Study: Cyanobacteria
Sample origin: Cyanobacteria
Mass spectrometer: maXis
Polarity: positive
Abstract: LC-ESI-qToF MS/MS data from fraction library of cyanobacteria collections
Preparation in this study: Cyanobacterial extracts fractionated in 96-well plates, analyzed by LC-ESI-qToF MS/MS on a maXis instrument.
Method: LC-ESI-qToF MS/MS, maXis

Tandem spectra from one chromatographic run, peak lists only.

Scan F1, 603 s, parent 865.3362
226.9519 100
265.2119 44
277.2239 50
304.9689 47
456.8486 49
481.8985 43
487.2787 45
563.8350 44
592.8115 52
593.8150 46
601.5339 47
660.7977 57
728.7958 79
836.5152 43
861.6804 82
862.6810 58
863.5004 47
865.3427 48

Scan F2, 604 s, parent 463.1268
107.0951 61
127.0369 54
188.0960 59
189.0881 50
241.0704 51
242.2863 100
261.1308 49
265.9611 47
273.1728 58
283.2588 49
320.8563 45
394.2231 79
395.6787 53
409.1530 60
414.7639 51
425.2709 49
431.2637 47
444.2345 43

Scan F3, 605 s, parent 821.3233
130.0015 45
226.9522 100
231.1378 51
265.9618 75
289.9183 52
304.9687 46
336.9275 44
362.9356 44
401.9662 45
434.2941 49
447.9122 52
450.8275 53
451.9946 44
456.8312 43
566.2994 46
686.4444 42
787.4966 57
817.6317 51

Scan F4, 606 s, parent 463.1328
162.9694 44
227.9566 46
237.1616 85
248.3020 44
291.8838 100
297.1608 61
316.0931 51
351.1690 49
373.1995 62
393.2045 63
407.9256 45
416.0656 49
427.8602 52
428.2267 73
447.2133 46
460.2971 51
461.3386 48
461.3985 46

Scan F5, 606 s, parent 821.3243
158.9671 36
160.1285 37
198.2327 36
226.9538 100
293.1772 33
336.9383 52
362.9250 33
393.2274 41
401.9469 33
430.9243 33
447.9163 34
511.2190 44
514.8615 34
574.2220 34
817.5118 79
817.6382 72
818.5454 33
818.6293 49

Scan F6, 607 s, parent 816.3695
133.0846 65
221.0679 32
226.9523 100
232.1009 32
259.2076 33
314.9440 33
343.1554 35
430.9180 31
431.3252 38
536.2409 31
555.3270 37
625.7692 43
636.9611 32
767.7553 32
799.6031 40
799.7246 37
814.4666 32
814.5558 32

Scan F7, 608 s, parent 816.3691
158.9682 76
226.9488 83
259.2045 59
269.0403 66
277.2005 72
280.0908 63
302.9908 63
303.9269 61
363.9226 62
430.9057 100
441.2692 67
462.7933 63
498.9413 84
548.8597 70
566.9059 76
799.6273 76
800.6201 71
800.6708 66

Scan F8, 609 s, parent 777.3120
85.0761 45
158.9681 48
211.1355 55
226.9523 100
253.0568 54
306.8969 56
363.9298 50
388.3250 48
413.2642 62
524.8580 52
606.2917 55
646.8439 56
757.6304 49
758.1893 45
773.6149 80
774.8687 70
775.4340 63
775.5020 44

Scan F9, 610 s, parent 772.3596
133.0868 23
158.9643 43
200.9657 27
226.9499 100
362.9264 34
413.2658 84
414.2562 30
430.9146 31
431.9121 29
498.9077 60
499.9461 25
503.3026 24
566.8911 44
634.8815 50
727.4187 25
755.5967 37
756.5845 24
770.3728 35

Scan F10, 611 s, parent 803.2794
301.1422 11
413.2685 100
414.2704 37
415.2720 5

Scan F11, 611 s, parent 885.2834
226.9499 5
413.2631 43
414.2684 10
494.5647 29
495.2996 100
495.5706 9
496.3044 29
496.5742 4
497.3104 7
498.9060 4

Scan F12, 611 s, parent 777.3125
123.0442 100
164.9264 75
253.8744 71
342.3631 89
383.2823 71
386.2415 93
387.2578 82
408.9028 73
413.2631 89
414.2854 91
467.0844 73
552.0439 77
561.3794 71
577.8953 75
703.3637 80
733.4487 71
773.4623 73
775.4609 77

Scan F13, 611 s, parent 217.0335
160.1109 30
206.1250 35
215.0869 42
215.1225 100
215.1716 38

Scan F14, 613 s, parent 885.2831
189.0057 6
209.0373 6
226.9538 8
228.9731 6
261.1882 5
301.1433 6
306.9039 5
341.1231 5
413.2702 13
494.4431 6
494.5643 100
495.2996 14
495.5679 48
496.2984 18
496.5743 14
549.2602 5
607.1153 6
797.4463 6

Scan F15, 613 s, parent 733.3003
155.1827 30
158.9691 45
226.9523 100
227.9468 19
305.1624 19
340.2590 23
343.1286 20
345.2369 20
361.9194 25
363.9403 19
430.9084 28
561.3167 21
570.9105 24
581.9149 20
729.5840 36
730.4735 31
730.5697 24
731.4093 43

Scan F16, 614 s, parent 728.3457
133.0898 57
164.9132 54
177.1138 100
200.9511 54
226.9531 69
252.9075 60
271.1622 54
341.9462 64
371.2169 56
413.2542 58
438.2877 54
457.8555 60
524.8506 59
529.0280 57
557.3627 57
591.3776 54
725.2347 60
726.4189 65

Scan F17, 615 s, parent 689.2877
142.9387 44
158.9640 75
197.9774 46
226.9533 100
243.9458 45
265.9644 60
336.9230 51
349.1794 48
407.1573 64
430.9258 67
515.8182 47
516.3608 44
550.9259 46
600.0002 45
657.8074 53
685.4374 97
685.9788 48
687.3862 59

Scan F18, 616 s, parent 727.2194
158.9615 63
164.0684 68
252.8775 72
265.9685 82
294.9377 100
316.2091 72
336.9267 63
337.9174 68
352.8934 82
372.1689 62
388.8532 60
389.1760 62
415.2572 66
435.0607 71
526.8288 79
610.3652 84
677.4514 84
725.4081 63

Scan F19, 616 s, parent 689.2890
133.0830 39
158.9596 42
177.1091 39
200.9489 39
223.1293 44
226.9587 40
282.2031 41
312.8178 45
384.3858 40
420.8942 39
489.9925 49
504.0443 41
621.4055 43
622.5471 42
665.3801 43
684.4432 48
685.5659 55
687.3777 100

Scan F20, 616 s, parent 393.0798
129.9969 41
149.0236 100
167.0419 40
180.1857 46
195.1234 35
248.8574 42
251.1924 54
259.8616 40
269.8732 48
334.2876 59
393.0775 48

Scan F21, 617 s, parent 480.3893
149.0249 53
155.0493 53
214.2413 53
216.0513 68
228.2300 78
230.2520 58
235.0209 51
254.2774 53
256.2683 54
257.2630 57
285.3412 56
338.0608 51
364.9064 71
375.2052 58
413.2602 100
429.4547 64
445.7916 58
478.2175 65

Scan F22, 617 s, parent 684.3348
89.0688 72
117.0932 63
133.0853 59
141.1670 60
226.9527 100
265.9608 67
376.2043 57
387.0869 60
389.8406 57
396.9183 59
451.9141 63
557.3502 69
620.5177 61
649.9053 59
667.5364 96
668.5374 80
670.5496 60
682.4365 81

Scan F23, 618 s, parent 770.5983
129.9949 19
158.9642 22
226.9516 100
270.9734 18
286.2502 17
331.1733 16
362.9327 40
363.9337 17
430.9146 23
498.9014 55
543.2238 18
566.8834 30
634.8741 25
700.9497 19
702.4101 18
767.5239 22
768.5451 23
768.8102 19

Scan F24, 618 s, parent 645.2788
158.9625 46
164.9191 47
200.9503 39
226.9559 100
260.8898 42
287.0083 45
331.1897 62
372.2432 39
442.8595 38
510.7970 42
511.8996 38
515.3999 42
558.3854 55
578.5198 46
621.2726 49
624.5113 41
641.5301 47
643.3813 48

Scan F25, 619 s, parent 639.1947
125.0973 50
133.0887 51
185.0730 43
226.9484 100
231.0262 44
245.9590 55
265.1628 44
283.2722 54
341.3330 44
366.9516 51
432.9205 45
502.9645 45
569.3132 65
570.3208 47
571.3365 44
588.3834 43
623.5084 71
624.5088 66

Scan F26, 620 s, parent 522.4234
184.8914 26
195.1040 22
251.0159 24
317.9255 22
318.9018 20
320.8648 31
322.8734 31
336.9384 21
337.8487 22
387.2437 21
399.2693 20
456.1934 32
457.2993 23
473.1996 23
480.5665 21
481.2835 40
486.2990 23
520.5828 100

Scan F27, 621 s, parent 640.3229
99.1139 58
133.0877 62
146.9163 53
158.9631 56
265.1889 66
284.2934 62
299.1093 53
341.3367 57
362.9225 82
367.2294 56
471.3225 57
569.3179 65
569.3917 65
574.4417 61
599.0854 65
623.5040 100
624.5162 94
630.6481 77

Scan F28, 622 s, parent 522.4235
184.8864 100
184.9183 45
185.8929 52
195.0650 43
196.1422 46
226.9456 49
252.8748 47
270.3115 61
296.2865 42
317.9072 42
320.8701 39
416.2806 42
423.1592 40
470.7780 47
480.2914 45
482.3043 44
486.7816 40
520.5810 81

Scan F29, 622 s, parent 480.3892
177.0152 67
209.0355 97
222.1463 64
228.2293 81
243.1201 97
244.2914 100
256.2663 62
257.2661 67
284.2966 74
303.8157 83
353.8181 67
368.8825 97
404.9122 60
441.2188 78
441.2967 48
449.0711 60
477.2738 97
478.5178 67

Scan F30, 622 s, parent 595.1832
184.8913 58
226.9494 69
252.8797 55
292.9796 55
301.0847 37
311.1866 35
320.8658 35
327.2078 34
367.1644 40
416.8615 41
456.8422 47
521.7986 41
525.2786 36
548.2814 34
579.4852 100
580.4717 48
593.2877 37
593.4089 64

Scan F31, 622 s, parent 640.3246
226.9519 70
266.8768 66
280.9073 68
283.0630 68
283.2683 75
326.0999 66
331.1727 80
371.2372 71
421.2454 73
441.2982 75
444.8633 70
466.8092 68
513.2775 80
527.3370 96
569.2989 68
592.8175 70
623.4810 86
637.3528 100

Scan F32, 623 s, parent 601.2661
128.9495 63
132.0772 64
158.9649 95
226.9514 69
231.1230 69
239.9531 63
369.3267 58
430.9113 100
471.2756 62
535.7902 58
590.1660 67
598.5486 76
598.8852 63
599.2842 59
599.3395 87
599.3701 73
599.4075 79
599.5153 62

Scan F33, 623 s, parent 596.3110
117.0912 45
158.9674 48
175.0957 37
177.1161 45
203.0878 40
217.1061 39
226.9541 62
265.1698 40
265.9612 69
294.9353 40
458.8376 47
489.8964 37
509.2684 49
521.2632 51
548.3150 42
579.4802 100
580.4857 51
581.4951 62

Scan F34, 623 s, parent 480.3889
138.1333 63
178.1161 66
200.1994 53
210.1135 78
228.2347 69
228.2635 71
240.2677 60
242.2802 62
249.1593 82
256.2601 100
333.2083 73
342.3601 60
377.2286 55
456.8445 58
459.3024 71
477.2938 62
478.2357 56
478.7189 62

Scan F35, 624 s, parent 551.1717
129.9926 67
140.9616 69
171.1207 87
188.1015 64
265.9742 66
287.1471 72
298.3386 64
332.1773 69
345.1941 63
347.9025 66
376.8847 69
463.3077 82
478.2792 79
481.2630 100
534.3032 72
548.3383 70
549.0002 76
549.1588 81

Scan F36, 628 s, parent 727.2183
158.9662 53
184.0699 51
184.8920 51
200.9606 55
252.8785 55
265.9614 56
320.0087 67
331.2314 68
362.9232 100
388.8440 60
430.9253 53
461.2156 59
592.8245 72
593.8155 67
633.7419 54
685.4333 96
686.4275 83
687.7291 67

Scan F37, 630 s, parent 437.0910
128.9596 64
137.1056 57
185.8857 47
252.8741 78
299.1985 44
301.2089 60
320.8664 100
388.8546 74
394.2341 58
396.2006 56
417.3286 49
422.2791 49
423.3186 56
434.1971 48
434.3101 53
435.2688 46
435.3228 53
437.0852 46

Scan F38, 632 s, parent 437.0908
184.8842 54
223.0935 63
241.1193 51
252.8700 49
253.8806 74
267.0490 74
281.9188 50
315.1593 63
320.8557 49
371.1526 50
385.8189 55
396.2442 65
434.3019 55
435.1794 93
435.3474 100

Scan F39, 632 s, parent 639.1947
150.1445 41
158.9649 36
226.9557 100
243.2192 36
257.0777 35
265.9648 50
283.2671 67
311.2917 59
371.2484 37
375.2165 51
432.9301 41
508.3427 44
552.3523 46
569.3097 45
635.4446 59
636.4512 42
637.3956 49
637.4561 64

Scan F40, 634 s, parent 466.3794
156.0771 35
158.9599 34
226.9481 38
265.9569 43
271.1204 54
283.1688 52
294.9472 49
329.2379 36
362.9233 33
383.1578 39
419.3197 34
427.2305 34
463.2343 34
463.2843 64
463.7772 77
464.1857 34
464.2999 100
464.7691 35

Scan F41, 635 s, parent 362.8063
90.9769 9
93.9251 7
124.1044 7
149.0253 6
158.9652 43
163.0815 7
210.9482 6
226.9530 100
227.9579 14
249.0087 6
252.8772 6
279.0897 6
293.9418 6
295.0997 8
345.2129 7
361.1100 7
361.1437 19
361.2513 6

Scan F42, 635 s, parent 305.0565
111.1178 66
149.0204 78
212.2365 60
239.9503 63
260.8868 78
300.0194 68
303.1067 100
303.1333 60
303.1941 51

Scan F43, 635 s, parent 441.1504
111.1178 66
133.0948 100
228.0051 75
273.0627 72
284.8144 79
358.9552 62
406.2206 84
438.2399 74
438.2900 95
438.5109 66
439.1905 57
439.2420 64

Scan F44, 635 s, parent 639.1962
129.9882 63
139.0918 77
146.9866 67
188.0689 64
200.0983 58
308.8815 64
329.6613 67
352.2373 60
363.9347 61
432.9481 59
473.1097 58
481.3051 64
494.9272 58
551.3654 58
569.3066 78
570.3099 100
606.3720 64
637.5505 78

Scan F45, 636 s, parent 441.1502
158.9711 50
173.0818 47
226.9537 100
261.1281 31
275.2727 41
306.1594 44
308.0358 42
309.2001 35
315.1111 35
315.1603 35
329.1703 32
358.8763 32
370.1616 38
397.8123 46
407.3281 33
424.7712 33
438.2372 97
439.2375 63

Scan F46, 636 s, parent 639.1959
108.0801 42
132.9893 44
158.9641 100
197.9729 48
200.9523 43
226.9515 82
285.0598 48
310.3210 41
333.9504 65
339.1863 53
362.9142 44
441.2872 42
467.1979 45
568.5720 42
569.3069 72
635.4120 53
636.4509 44
637.4706 46

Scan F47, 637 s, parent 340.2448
118.9726 77
133.0882 90
187.2157 67
190.8991 71
210.1236 79
236.0999 77
252.8742 71
271.0171 98
275.1770 85
293.2156 100
308.2384 88
323.1712 67
338.2596 69
338.3438 65

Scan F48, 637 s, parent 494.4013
152.0190 19
205.0840 16
226.9523 100
270.3220 18
273.8216 15
277.1581 19
327.1512 17
337.1914 15
357.8853 15
362.0124 15
362.9269 36
424.2708 15
426.7217 15
427.2939 15
453.7838 15
491.2807 29
491.3298 15
492.5461 55

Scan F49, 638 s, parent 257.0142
146.9794 71
165.7946 100
190.0091 98
239.1472 84
255.1866 86

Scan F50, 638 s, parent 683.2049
229.1004 54
257.0914 46
305.1626 44
311.2893 44
345.2390 49
380.3434 46
405.0981 49
424.1724 45
430.9091 48
456.8409 43
481.2704 49
538.5863 42
597.3151 44
613.3359 100
619.4492 44
644.9589 46
648.4315 43
679.5150 69

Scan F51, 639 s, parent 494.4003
158.9722 32
226.9502 100
242.2795 37
274.1446 25
325.2031 34
357.1365 23
364.1780 24
401.8077 27
406.7419 23
421.6922 29
428.2279 31
453.7812 39
463.7728 36
465.7922 23
491.4420 35
492.1464 23
492.3070 33
492.5560 57

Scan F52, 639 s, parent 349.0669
151.0929 65
227.1556 100
285.1707 69
329.0909 93
347.0906 80
347.1239 60
347.1624 89

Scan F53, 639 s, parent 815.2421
197.9729 63
226.9513 100
247.8388 63
265.9646 53
295.1922 53
369.0941 78
369.2164 82
404.9136 65
419.1743 53
472.2879 74
480.5096 63
525.8317 53
551.5176 64
615.4731 58
702.8649 55
757.0034 55
811.7776 56
813.4546 90

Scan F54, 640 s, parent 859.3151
169.1532 6
191.0229 6
226.9509 17
265.9616 8
315.1568 14
325.1493 6
360.7413 6
376.3253 7
440.3052 6
441.2961 100
442.3009 33
443.3009 22
456.8453 6
458.7914 6
558.8802 6
592.7988 6
790.7808 6
792.5336 8

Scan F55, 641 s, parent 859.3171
158.9672 4
182.9993 3
226.9498 15
236.9872 4
239.0844 4
243.9381 4
311.9282 3
315.1535 4
363.7558 4
430.9041 4
441.2402 4
441.2962 100
442.2973 26
443.3060 8
488.0522 3
498.9025 5
855.4908 4

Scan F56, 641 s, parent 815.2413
133.0901 39
184.0724 40
200.9576 36
226.9509 100
265.9643 62
269.8670 45
292.9288 38
318.8736 61
397.2281 47
430.9204 40
433.0262 41
524.8270 64
540.8926 39
548.8974 40
583.5411 42
608.9911 47
609.7920 50
609.8827 37

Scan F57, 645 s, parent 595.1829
158.9631 36
173.0830 100
176.1277 32
184.8868 36
189.0863 38
215.0912 35
222.0588 34
226.9549 58
252.8774 83
255.2828 33
287.1478 37
362.9186 31
492.5939 36
525.2803 51
527.1941 32
550.9211 32
593.3383 42
593.6163 31

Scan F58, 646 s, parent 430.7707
90.9783 8
123.1110 4
131.0845 4
158.9633 10
161.0195 5
226.9521 100
228.9501 5
261.1348 4
295.8768 4
311.2967 4
312.2984 4
362.9238 11
364.1404 5
397.2333 5
415.2483 7
416.2540 5
429.1601 4
429.2613 4

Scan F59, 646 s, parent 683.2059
129.9851 39
132.9881 46
135.9784 38
159.9681 37
163.1098 37
175.0408 36
226.9530 97
227.1348 42
227.7862 37
230.0990 37
271.9742 37
321.2210 41
362.9981 38
430.9157 34
515.2521 35
580.5084 34
612.8448 35
613.3489 100

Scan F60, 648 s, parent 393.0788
130.0222 56
158.9640 77
180.8975 70
185.8944 100
188.9707 55
226.9530 59
265.9549 62
347.0235 87
390.1855 55
390.2669 52
391.1410 55
391.2457 58

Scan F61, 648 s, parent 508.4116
155.0720 12
158.9725 10
220.9297 13
243.1362 12
256.2941 18
288.1628 13
303.1404 11
304.9727 12
346.7937 17
373.2233 15
374.8875 12
441.2959 100
442.2974 19
443.3114 11
465.2550 13
475.3027 12
503.8177 11
506.5599 13

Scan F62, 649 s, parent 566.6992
158.9629 42
184.8946 10
226.9494 100
227.0431 12
227.1976 10
227.9512 11
265.9648 10
280.3114 10
284.2941 10
294.9381 21
297.9203 13
362.9249 43
388.8718 10
430.9102 51
433.2299 10
453.2111 12
523.5703 16
563.4203 17

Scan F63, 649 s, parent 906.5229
132.9847 12
226.9510 100
294.9442 14
306.8911 11
307.0864 12
362.9254 16
418.8849 12
430.9153 18
431.9052 16
494.5620 20
498.9012 25
566.8846 13
605.8975 11
634.8724 35
702.8490 18
770.8531 12
903.5742 17
904.5666 20

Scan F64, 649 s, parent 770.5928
158.8472 17
158.9652 27
226.9516 100
252.8741 13
279.1597 16
355.2329 14
362.9169 23
430.9138 63
431.9426 17
432.9217 27
436.2136 16
469.9210 22
494.3918 14
498.8990 40
499.7565 16
566.8913 31
567.8915 18
634.8744 26

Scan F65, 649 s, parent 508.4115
129.9860 19
137.8482 20
181.1627 25
208.1422 19
226.9533 21
269.1357 18
271.1507 21
303.8375 19
304.9730 20
306.8956 31
325.1420 18
344.1415 21
391.1948 18
437.2334 18
441.2954 100
442.2998 38
443.3032 33
505.4723 25

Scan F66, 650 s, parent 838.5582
135.0028 9
158.9642 16
189.1677 11
226.9517 100
227.9541 9
294.9377 11
347.0309 9
362.9255 26
430.9114 31
498.9051 14
566.8864 19
567.8867 11
634.8801 27
702.8578 31
770.8532 15
771.4865 12
772.4789 11
838.5530 10

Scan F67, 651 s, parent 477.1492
135.0051 100
150.0280 88
153.1252 73
173.1195 98
228.2321 85
256.2686 83
265.9549 87
266.3088 81
345.0096 81
349.3148 100
406.2159 85
431.3179 79
441.2910 79
458.3265 83
474.2106 71
474.4873 77
475.1422 69
475.2914 75

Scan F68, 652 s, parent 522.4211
142.9390 40
226.9465 56
271.8945 36
362.9400 47
388.8493 47
441.3002 85
442.2977 79
453.1719 40
455.3097 41
479.3328 38
502.9953 35
519.3379 35
519.4370 37
519.4815 39
520.3246 46
520.4574 72
520.5814 100
522.4267 39

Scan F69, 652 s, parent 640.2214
200.9572 41
201.1042 44
202.0311 36
226.9485 48
242.9341 38
283.2620 100
299.1026 42
372.9767 38
384.3589 40
411.2004 49
441.2879 70
505.1759 43
506.3077 37
569.3067 50
569.8574 55
570.2994 40
637.4222 47
638.4594 36

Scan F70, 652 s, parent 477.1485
135.1182 59
177.1107 56
213.0488 69
290.0371 59
307.1938 64
322.1051 69
337.1578 62
343.9414 74
371.2337 58
408.0424 55
411.0269 77
413.2573 70
443.0815 62
447.2050 69
459.2911 100
474.3088 64
474.3522 59
474.4595 84

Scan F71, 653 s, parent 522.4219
162.9443 35
184.8863 70
215.1692 36
232.1257 32
252.8961 34
253.0607 32
270.3148 81
287.1265 32
287.2715 32
298.3015 36
320.8593 86
381.1743 35
441.2972 95
442.3044 81
485.2859 37
519.8360 36
520.4777 70
520.5793 100

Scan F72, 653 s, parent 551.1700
142.9345 45
156.0799 45
184.9675 45
228.0261 50
243.9468 52
265.9646 54
268.3035 45
299.3474 46
311.1978 53
362.9330 44
413.0030 57
481.2628 100
482.2542 63
485.2954 44
492.5434 76
506.3142 67
549.3287 55
549.4238 56

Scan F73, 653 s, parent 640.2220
129.9847 47
158.9615 57
159.0653 50
173.1628 50
217.0564 57
225.1053 67
242.9314 66
283.2625 52
311.2930 49
372.1705 56
438.2316 53
458.3136 52
504.9217 50
507.1513 48
569.3068 100
607.3475 61
607.8528 49
637.4023 77

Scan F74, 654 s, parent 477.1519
149.1346 60
189.0801 58
256.3100 79
257.7394 71
270.9812 81
271.1177 65
283.2211 59
359.8683 50
373.2099 59
441.2449 59
441.7676 50
459.2708 60
474.4683 100
475.1074 55
475.2028 97
475.2846 70
475.4571 99
475.4988 50
